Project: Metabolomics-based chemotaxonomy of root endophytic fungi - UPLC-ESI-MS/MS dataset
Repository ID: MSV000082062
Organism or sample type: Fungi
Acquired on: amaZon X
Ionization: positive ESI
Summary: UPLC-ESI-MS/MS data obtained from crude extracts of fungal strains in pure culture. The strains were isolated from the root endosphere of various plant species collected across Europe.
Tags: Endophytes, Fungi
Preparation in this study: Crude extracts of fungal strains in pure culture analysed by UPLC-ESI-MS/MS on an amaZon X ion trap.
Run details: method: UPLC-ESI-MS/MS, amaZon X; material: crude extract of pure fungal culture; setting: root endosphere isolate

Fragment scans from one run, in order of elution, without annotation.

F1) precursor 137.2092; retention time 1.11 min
Ion m/z	Height
109.099	999
110.073	10
119.059	390

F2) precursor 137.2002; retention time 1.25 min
Ion m/z	Height
109.078	999
110.136	193
117.091	431
119.079	81

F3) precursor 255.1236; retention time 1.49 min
Ion m/z	Height
111.071	18
137.039	57
139.053	41
165.042	22
167.016	22
170.974	21
182.009	17
193.030	999
195.018	24
211.058	437
213.067	33
235.095	52
236.005	18
237.018	95

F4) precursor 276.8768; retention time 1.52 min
Ion m/z	Height
107.122	192
121.121	181
231.097	185
233.030	343
241.020	245
244.982	226
247.039	503
247.974	314
249.158	198
255.998	431
256.908	999
258.044	299
259.059	466
275.064	200

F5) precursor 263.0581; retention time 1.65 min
Ion m/z	Height
139.076	280
143.101	260
157.097	272
161.063	211
163.099	223
171.081	327
177.084	370
189.094	571
199.150	428
207.064	447
217.149	386
227.087	554
243.080	233
245.139	999

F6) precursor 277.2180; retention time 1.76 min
Ion m/z	Height
137.124	293
155.033	999
197.045	238
217.014	117
223.084	138
233.030	669
241.072	284
247.167	96
248.180	112
256.930	200
257.276	97
258.005	126
258.792	427
259.067	521

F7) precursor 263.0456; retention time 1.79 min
Ion m/z	Height
145.128	213
157.086	253
159.110	238
161.070	197
163.080	238
175.150	190
177.096	333
185.142	192
189.082	357
199.144	588
207.093	433
217.154	218
227.092	471
245.115	999

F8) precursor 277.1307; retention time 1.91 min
Ion m/z	Height
107.081	81
123.042	204
137.129	241
141.053	124
155.053	999
174.053	75
190.774	75
214.264	82
215.048	72
233.014	819
256.279	91
257.043	187
257.998	222
259.047	549

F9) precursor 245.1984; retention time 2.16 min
Ion m/z	Height
143.118	288
159.116	381
171.048	396
173.119	406
175.109	281
185.057	345
187.161	266
189.062	444
199.134	731
201.083	343
203.109	400
209.066	208
217.074	842
227.083	999

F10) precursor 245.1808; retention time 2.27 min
Ion m/z	Height
131.051	206
157.066	258
161.088	202
171.110	311
173.095	295
175.119	287
185.075	276
187.109	240
189.084	312
199.130	583
203.113	242
209.118	259
217.147	633
227.101	999

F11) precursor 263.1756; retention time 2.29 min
Ion m/z	Height
143.134	271
159.103	179
161.138	202
171.075	154
175.100	181
177.086	276
185.078	162
189.075	274
199.140	667
203.086	207
207.081	429
217.197	256
227.095	886
245.122	999

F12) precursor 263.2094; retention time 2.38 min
Ion m/z	Height
143.087	190
159.124	161
161.113	176
163.128	202
171.047	155
177.106	175
185.139	169
189.105	331
199.132	541
207.046	309
209.106	143
217.139	322
227.119	627
245.104	999

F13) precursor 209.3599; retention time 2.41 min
Ion m/z	Height
107.127	30
119.022	21
125.162	21
135.147	24
148.960	38
153.025	999
163.011	55
164.928	24
167.033	28
175.053	21
189.003	29
190.211	21
191.070	149
192.993	29

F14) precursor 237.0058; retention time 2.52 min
Ion m/z	Height
118.072	999
119.098	69
120.127	132
147.113	154
148.064	495
149.974	52
161.074	54
173.967	64
175.148	249
176.020	195
177.087	55
195.014	144
217.068	153
218.982	61

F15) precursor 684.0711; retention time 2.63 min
Ion m/z	Height
246.899	108
317.991	70
363.025	63
391.949	90
396.078	72
398.026	999
399.080	152
402.010	66
404.982	64
420.067	73
438.003	254
438.979	105
456.089	93
474.943	67

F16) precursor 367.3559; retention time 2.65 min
Ion m/z	Height
175.102	70
211.114	84
247.132	74
261.141	74
275.139	117
277.043	75
279.098	202
285.037	123
303.113	205
307.152	107
321.131	263
331.095	320
349.115	999
350.086	247

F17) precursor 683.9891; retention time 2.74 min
Ion m/z	Height
245.962	83
288.047	61
344.005	60
345.956	80
380.026	67
392.040	89
396.087	73
398.025	999
399.005	182
402.058	76
420.023	152
437.980	318
438.958	82
455.995	137

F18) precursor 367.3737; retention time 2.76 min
Ion m/z	Height
239.059	91
261.127	93
279.124	126
285.119	96
289.163	70
293.105	80
303.110	171
307.107	160
313.097	90
321.123	208
331.096	241
339.103	83
349.099	999
350.101	210

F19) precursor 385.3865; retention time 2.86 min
Ion m/z	Height
211.086	86
275.175	106
279.095	84
285.088	124
289.081	123
303.127	134
307.113	139
321.142	193
325.115	87
331.086	285
339.080	82
349.114	406
367.102	999
368.172	148

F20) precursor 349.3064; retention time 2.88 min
Ion m/z	Height
209.117	55
211.059	71
237.041	76
261.118	74
275.101	95
277.153	96
285.139	116
289.081	107
293.113	75
303.120	309
313.088	94
321.114	213
331.105	999
332.154	118

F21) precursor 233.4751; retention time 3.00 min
Ion m/z	Height
111.957	240
141.953	228
146.898	422
147.088	467
149.147	613
169.115	241
188.806	252
189.027	209
192.021	444
195.083	227
203.177	444
213.166	999
217.047	684
231.053	949

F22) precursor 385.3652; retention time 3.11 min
Ion m/z	Height
199.071	200
261.080	118
279.117	105
289.104	118
293.047	89
303.127	257
307.075	131
321.121	169
331.111	309
339.145	132
349.101	390
350.139	113
367.122	999
368.113	163

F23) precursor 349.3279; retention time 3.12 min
Ion m/z	Height
121.079	125
261.111	154
275.168	226
277.137	110
285.103	138
289.124	267
290.104	106
303.136	472
304.116	96
307.094	87
313.104	179
321.110	292
331.072	999
332.073	211

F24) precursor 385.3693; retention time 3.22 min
Ion m/z	Height
199.105	112
275.127	85
279.131	75
285.052	74
289.120	77
303.125	188
307.143	120
321.124	181
325.108	71
331.124	204
339.147	119
349.114	394
367.132	999
368.135	200

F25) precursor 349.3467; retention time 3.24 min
Ion m/z	Height
121.029	107
223.121	80
247.087	85
249.116	103
261.083	283
275.114	224
285.076	154
289.038	205
303.082	445
307.175	102
313.145	97
321.120	318
331.116	999
332.115	165

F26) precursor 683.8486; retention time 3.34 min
Ion m/z	Height
245.996	172
247.019	137
263.967	139
362.026	168
363.013	135
374.045	264
390.128	147
391.021	157
398.048	438
402.011	999
420.065	438
437.959	357
453.997	210
455.997	770

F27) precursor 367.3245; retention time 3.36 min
Ion m/z	Height
249.120	114
261.136	114
263.115	146
275.165	92
289.141	141
303.130	215
307.124	170
311.029	84
321.136	428
331.107	177
339.072	163
348.145	82
349.110	999
350.086	143

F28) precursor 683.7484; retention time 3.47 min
Ion m/z	Height
374.096	172
390.080	145
398.030	321
402.063	753
403.103	183
417.976	266
420.043	323
436.033	577
437.010	269
437.986	369
453.985	999
454.903	404
456.011	718
645.879	148

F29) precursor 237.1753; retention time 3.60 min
Ion m/z	Height
107.985	60
111.058	64
118.054	999
137.090	144
148.189	48
149.019	158
149.982	63
177.058	108
191.060	64
193.004	265
195.022	199
207.042	114
218.050	88
218.953	84

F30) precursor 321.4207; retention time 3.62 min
Ion m/z	Height
151.045	219
151.975	16
201.068	15
206.989	23
219.068	42
285.030	26
302.129	11
303.039	999
304.037	160
